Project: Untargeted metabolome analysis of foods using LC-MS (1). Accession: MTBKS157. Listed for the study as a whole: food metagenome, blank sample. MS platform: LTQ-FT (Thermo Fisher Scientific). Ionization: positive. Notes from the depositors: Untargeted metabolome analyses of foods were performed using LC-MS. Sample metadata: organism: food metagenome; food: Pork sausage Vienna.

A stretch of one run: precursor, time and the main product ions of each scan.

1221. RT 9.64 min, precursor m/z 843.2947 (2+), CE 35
Peak m/z,intensity [%]
258.4338,15
317.0658,19
324.8327,17
335.2175,25
358.2598,12
429.3022,16
438.1949,94
487.0986,10
510.1555,5
551.4282,8
591.3311,28
672.2637,22
677.1750,8
681.2031,30
681.8034,5
695.3871,15
713.2923,100
753.3347,14
762.2805,10
894.4057,10
972.8897,9
1019.5574,9
1037.3636,37
1137.3579,9
1199.6772,5
1315.3678,6
1361.5115,12
1453.5704,19

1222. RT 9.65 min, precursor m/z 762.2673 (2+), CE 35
Peak m/z,intensity [%]
267.1154,6
276.1743,10
304.9043,8
324.9120,25
357.0278,31
371.2287,5
428.9385,5
438.0685,30
486.5151,10
510.2885,16
519.2961,53
533.2569,22
551.3973,35
591.2582,20
600.1642,15
672.1832,28
681.1286,85
695.5372,13
713.3675,100
714.4626,5
744.5554,8
810.9650,9
857.3585,6
875.4354,59
876.3681,5
1019.4856,9
1037.4700,42
1199.3933,9

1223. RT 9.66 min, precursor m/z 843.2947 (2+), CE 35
Peak m/z,intensity [%]
276.2558,12
324.7455,27
438.1604,21
486.6732,19
510.3110,44
519.1544,35
533.1293,11
551.3021,39
591.1984,14
600.2490,49
600.9305,17
648.7526,20
672.1735,75
681.1891,78
681.8742,37
695.5139,19
713.3221,81
714.4126,18
753.4063,66
762.2976,100
762.9550,12
825.7534,11
857.4116,15
875.5050,65
876.3007,24
1037.3975,33
1199.3904,12
1200.3474,10

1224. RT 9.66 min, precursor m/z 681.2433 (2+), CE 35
Peak m/z,intensity [%]
267.2238,10
270.8911,7
276.0279,19
325.0795,36
348.2331,15
357.1505,63
389.1827,14
429.2974,22
438.0889,79
487.1535,9
510.2988,28
512.2217,5
519.2075,100
520.0355,4
533.4875,9
551.2990,60
552.3448,13
582.3862,11
591.0886,29
600.2185,77
663.0264,13
671.8503,5
695.3738,20
713.4426,85
857.1686,7
875.3377,78
1037.4248,19

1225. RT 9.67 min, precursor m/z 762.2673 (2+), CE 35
Peak m/z,intensity [%]
267.0963,15
275.9801,12
324.9739,37
348.2245,13
357.2220,44
371.1711,8
429.2505,19
438.1539,59
439.3603,6
486.4711,15
487.3779,9
510.3304,14
519.3334,87
533.2122,23
551.3358,64
591.1551,14
600.3408,55
672.3342,50
681.3934,100
695.3251,9
713.3715,80
714.3889,14
857.4452,15
875.2001,51
875.8666,13
876.5059,16
1037.3308,21
1199.3988,12

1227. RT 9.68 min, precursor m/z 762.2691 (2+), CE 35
Peak m/z,intensity [%]
276.0864,23
325.0273,29
348.2123,17
357.1809,9
429.1377,12
438.2119,51
485.5833,7
486.6245,11
487.3080,8
510.3250,7
515.2173,10
519.2201,37
533.2443,14
551.2936,63
591.1514,38
600.1431,60
672.3369,59
681.1713,100
681.9178,9
682.6031,9
695.2215,20
712.7963,7
713.4602,94
744.0987,16
857.4911,22
875.4127,82
1037.4565,47
1199.5771,17

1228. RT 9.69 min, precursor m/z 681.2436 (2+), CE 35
Peak m/z,intensity [%]
267.2078,11
305.1010,7
317.0790,5
325.1823,35
335.3409,4
353.1985,5
357.1337,23
358.0265,7
389.2053,4
429.4343,5
438.2054,40
439.0368,14
486.9240,23
510.0173,7
514.1491,5
519.1516,100
519.8328,32
551.3047,38
552.5851,5
591.2368,4
600.1201,35
695.2377,12
713.4078,89
875.4385,45
876.8902,8
1037.4402,7
1038.7136,4

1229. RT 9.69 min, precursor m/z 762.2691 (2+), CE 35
Peak m/z,intensity [%]
324.7771,29
334.8840,25
348.0298,19
353.1902,20
357.1093,56
357.7125,21
429.0995,33
438.2183,65
486.6612,20
510.1912,35
519.2094,42
520.3228,18
533.2946,15
551.1464,91
591.3295,21
600.1656,76
600.8490,22
672.4410,28
681.2333,80
681.8613,76
682.5264,19
695.2841,48
713.1657,100
714.4263,40
743.9501,18
857.2966,17
875.2258,88
1037.4081,48

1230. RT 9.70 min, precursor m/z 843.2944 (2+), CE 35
Peak m/z,intensity [%]
271.0832,9
324.8714,31
335.1735,10
357.2856,27
438.1616,17
486.9608,19
510.2365,16
515.3281,12
519.1893,35
551.3151,65
591.6740,17
600.2692,72
601.0620,10
648.8915,11
672.3176,53
681.2252,93
681.9150,14
713.3538,93
714.3428,17
753.4358,90
762.2551,100
762.8891,21
825.4201,10
857.2977,22
875.2887,56
876.3729,10
1037.3837,37
1038.4104,10

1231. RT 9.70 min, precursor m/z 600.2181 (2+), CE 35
Peak m/z,intensity [%]
267.1591,6
276.1567,21
289.1277,5
305.2732,5
325.0672,22
348.2317,14
357.1586,68
386.2535,8
428.9584,18
438.1326,100
486.5656,4
510.2124,18
519.1917,47
520.2532,7
523.0600,4
532.9595,6
551.2042,77
582.4139,7
695.3901,9
713.3329,63
714.5909,9
857.4810,5
875.4280,22
1037.4543,6

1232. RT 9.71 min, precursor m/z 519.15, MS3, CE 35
Peak m/z,intensity [%]
245.6234,9
267.1829,11
268.5895,11
276.1992,11
348.0430,11
357.2601,100
428.8177,45
437.5963,14
438.2084,98
439.2036,8

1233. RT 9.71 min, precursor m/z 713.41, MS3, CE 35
Peak m/z,intensity [%]
227.2214,16
297.4445,5
305.3096,29
335.2716,55
467.4661,9
674.1758,6
677.3682,100
695.4062,72

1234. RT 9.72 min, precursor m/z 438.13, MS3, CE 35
Peak m/z,intensity [%]
267.0496,54
275.9129,75
348.0024,18
357.0502,100
358.2147,6

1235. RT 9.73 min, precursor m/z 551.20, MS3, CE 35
Peak m/z,intensity [%]
209.9287,4
271.2466,4
305.2684,100
335.2064,40
353.2526,8
515.3044,77
533.3434,75

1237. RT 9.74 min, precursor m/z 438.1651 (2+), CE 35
Peak m/z,intensity [%]
267.1523,21
276.0976,33
325.0150,4
348.1384,22
357.1202,100
357.7429,8
389.2314,6
429.1487,7
551.2576,55
713.3963,12

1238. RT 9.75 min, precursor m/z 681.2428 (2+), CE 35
Peak m/z,intensity [%]
253.1642,5
267.0569,5
276.2675,17
325.0062,41
348.2520,11
357.0583,68
420.2682,15
429.1293,29
438.1714,79
486.9297,5
510.1343,23
515.2861,8
519.2961,100
533.7324,9
551.3060,80
573.1940,5
582.2438,5
591.3279,41
600.1734,76
600.9652,7
663.0908,12
695.2368,6
713.3234,73
857.1924,16
875.3620,99
1037.6110,16

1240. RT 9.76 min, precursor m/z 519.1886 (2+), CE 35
Peak m/z,intensity [%]
186.1025,4
267.0710,13
276.1645,24
288.6727,5
325.0434,4
357.1843,97
358.7271,4
389.2113,6
429.2300,17
438.2056,100
440.1732,5
551.3126,49
677.3333,5
695.3084,12
713.3608,43
875.4123,4

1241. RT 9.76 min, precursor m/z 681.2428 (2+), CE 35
Peak m/z,intensity [%]
267.2537,13
276.1204,21
325.0757,29
348.1545,15
357.1310,43
389.1253,12
429.0808,21
438.2124,100
439.4484,6
486.7773,12
510.1489,36
510.8969,7
519.3123,85
533.2928,17
551.2289,69
552.2464,15
591.2901,43
600.4173,97
695.1510,10
713.2880,90
714.2375,21
857.3380,12
875.3604,78
876.4887,27
1037.4802,17
1038.4531,5

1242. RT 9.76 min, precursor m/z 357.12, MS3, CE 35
Peak m/z,intensity [%]
144.9489,15
195.1173,13
227.2569,4
267.0615,38
276.1380,100
348.1020,30

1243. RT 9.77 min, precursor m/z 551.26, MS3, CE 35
Peak m/z,intensity [%]
299.1287,6
305.1739,54
335.1619,72
515.2369,100
533.2676,87

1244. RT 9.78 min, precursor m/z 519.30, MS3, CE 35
Peak m/z,intensity [%]
267.2336,24
271.3291,19
347.9966,10
357.2722,67
358.3769,9
389.5469,11
438.2351,100

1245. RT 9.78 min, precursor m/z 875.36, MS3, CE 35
Peak m/z,intensity [%]
305.0386,36
335.5335,62
713.2160,9
838.9614,61
857.4965,100

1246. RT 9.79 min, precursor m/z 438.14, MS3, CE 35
Peak m/z,intensity [%]
195.2241,12
267.1988,11
275.9601,13
322.2404,6
324.9572,6
348.2017,33
357.1339,100
360.1143,5
371.7686,7

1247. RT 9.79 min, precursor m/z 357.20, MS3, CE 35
Peak m/z,intensity [%]
126.9778,6
145.0382,15
163.0017,7
186.0793,32
194.9533,14
267.1949,84
268.7227,5
276.0496,100
278.0458,5
348.1384,56

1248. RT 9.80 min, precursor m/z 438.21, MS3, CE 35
Peak m/z,intensity [%]
186.1645,6
258.1265,5
267.0694,22
267.8378,5
276.1217,36
325.0272,4
348.0858,16
357.1913,100
357.9008,5
371.3361,4
389.2940,10
429.1796,10

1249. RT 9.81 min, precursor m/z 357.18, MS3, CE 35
Peak m/z,intensity [%]
144.9672,5
186.0029,9
195.0392,15
267.0948,58
276.0670,100
348.1498,50

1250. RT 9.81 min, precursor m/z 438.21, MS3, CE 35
Peak m/z,intensity [%]
267.0980,21
268.5450,14
275.9603,17
348.3302,13
357.2147,100
360.6498,7
389.2114,5

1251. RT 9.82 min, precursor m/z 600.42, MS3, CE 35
Peak m/z,intensity [%]
267.1603,10
269.2090,4
276.1676,14
305.3046,12
325.2448,7
335.2582,10
357.3057,76
359.0684,5
371.1277,15
429.1281,5
438.0826,65
501.2657,11
510.4282,42
515.4261,5
519.3238,100
520.3213,6
522.3644,4
552.1804,5

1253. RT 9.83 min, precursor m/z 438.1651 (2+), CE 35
Peak m/z,intensity [%]
267.1191,24
276.0453,31
325.0667,4
348.1146,16
357.1421,100
358.1342,9
389.2833,5
429.1736,6
551.2536,54
713.3683,18

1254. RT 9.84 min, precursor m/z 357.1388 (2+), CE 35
Peak m/z,intensity [%]
144.9550,7
162.8029,4
186.1663,11
195.0706,15
267.1086,89
276.0478,100
348.1099,50
389.2200,32
533.3550,11
551.3448,82

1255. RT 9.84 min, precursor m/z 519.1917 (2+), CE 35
Peak m/z,intensity [%]
267.0466,16
276.1267,28
324.9933,7
348.1397,19
357.1069,100
389.1731,6
429.1778,18
438.1163,79
533.1711,8
551.3488,49
695.2567,5
713.3410,52

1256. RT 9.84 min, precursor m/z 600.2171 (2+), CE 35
Peak m/z,intensity [%]
195.1533,4
267.0626,4
271.1116,5
276.1737,21
324.9566,18
348.0989,15
349.5532,5
357.0674,56
357.7332,5
389.1857,11
429.2564,14
438.1347,100
510.2474,26
519.1867,73
533.3074,12
551.2955,56
713.3597,64
875.3054,28

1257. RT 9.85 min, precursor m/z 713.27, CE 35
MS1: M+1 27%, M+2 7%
Peak m/z,intensity [%]
305.1881,47
335.2177,41
659.4481,4
677.3181,86
695.2443,100

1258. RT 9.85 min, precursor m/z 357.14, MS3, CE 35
Peak m/z,intensity [%]
144.9517,16
186.0865,15
194.9637,55
267.1892,64
269.7431,8
276.0020,100
277.0293,7
325.1920,6
348.2308,48

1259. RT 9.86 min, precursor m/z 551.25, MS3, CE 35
Peak m/z,intensity [%]
227.1065,5
305.1644,48
335.1744,56
515.2861,100
533.3421,87

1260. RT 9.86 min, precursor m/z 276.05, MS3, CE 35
Peak m/z,intensity [%]
144.7924,5
186.0995,13
195.0868,16
267.1121,100

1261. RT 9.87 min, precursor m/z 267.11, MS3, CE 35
Peak m/z,intensity [%]
85.1113,5
127.1312,5
144.8567,31
153.1265,5
162.8831,11
186.1248,100
258.1454,47
258.8380,5

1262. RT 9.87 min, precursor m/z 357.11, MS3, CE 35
Peak m/z,intensity [%]
144.9080,7
163.1982,6
186.1071,16
195.0177,19
248.7561,4
267.0767,85
268.0736,5
276.0398,100
325.2022,5
348.1210,50
352.0967,5

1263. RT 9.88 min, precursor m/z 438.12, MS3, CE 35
Peak m/z,intensity [%]
267.3275,52
276.0930,92
348.3138,28
357.1763,100
358.3787,13
360.8951,11
362.9180,9
371.1971,9

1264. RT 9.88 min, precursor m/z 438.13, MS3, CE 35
Peak m/z,intensity [%]
195.0411,15
267.1456,31
276.0952,56
305.2528,6
348.1579,24
357.0423,100
358.1441,5
371.2125,4
389.3212,9
429.2287,10

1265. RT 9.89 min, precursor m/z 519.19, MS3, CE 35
Peak m/z,intensity [%]
270.9235,6
276.0552,14
301.6975,7
325.3710,17
335.4564,21
347.7110,18
357.2311,100
429.4346,31
438.1614,99
469.5008,10
481.3459,30
509.4883,13

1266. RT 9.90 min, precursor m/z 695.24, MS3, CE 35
Peak m/z,intensity [%]
271.1237,9
298.9617,5
305.1937,96
316.7529,6
317.8597,7
335.2596,77
353.0739,4
497.1708,9
515.2645,6
659.3219,17
677.3702,100

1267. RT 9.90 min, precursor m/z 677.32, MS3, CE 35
Peak m/z,intensity [%]
271.1698,5
305.1927,63
317.2789,33
335.1958,100
353.1158,15
497.3782,8
515.2806,22
641.2849,5

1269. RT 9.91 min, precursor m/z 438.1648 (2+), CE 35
Peak m/z,intensity [%]
267.1101,17
276.0911,29
348.0022,10
357.1753,100
429.4118,5
533.2859,5
551.2720,37

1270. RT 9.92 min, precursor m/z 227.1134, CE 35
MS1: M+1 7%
Peak m/z,intensity [%]
109.9419,7
137.8972,7
156.0056,5
180.0570,10
209.0835,32
210.0051,100

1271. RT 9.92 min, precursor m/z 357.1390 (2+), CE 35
Peak m/z,intensity [%]
144.7680,5
186.0115,12
195.0451,21
267.0815,81
267.8560,4
276.0280,100
348.1215,49
371.2279,6
389.2969,22
533.2704,6
551.2786,69

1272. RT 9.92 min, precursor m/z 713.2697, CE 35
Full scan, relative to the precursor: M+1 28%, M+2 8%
Peak m/z,intensity [%]
305.1379,43
335.2347,56
677.2260,92
695.3359,100

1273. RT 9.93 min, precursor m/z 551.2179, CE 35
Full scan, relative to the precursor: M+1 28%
Peak m/z,intensity [%]
227.1029,5
305.2109,54
335.2966,55
353.2272,5
497.2885,22
515.2258,100
533.2110,81

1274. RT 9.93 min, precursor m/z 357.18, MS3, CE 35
Peak m/z,intensity [%]
127.0382,12
162.8582,8
186.1180,7
195.1605,5
267.0590,90
267.6771,16
276.1202,100
348.1736,40

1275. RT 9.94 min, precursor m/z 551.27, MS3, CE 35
Peak m/z,intensity [%]
305.1964,68
335.2250,61
515.1598,100
533.3572,90

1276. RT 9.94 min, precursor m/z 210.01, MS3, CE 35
Peak m/z,intensity [%]
109.9441,29
137.9370,9
164.0779,69
191.9684,100
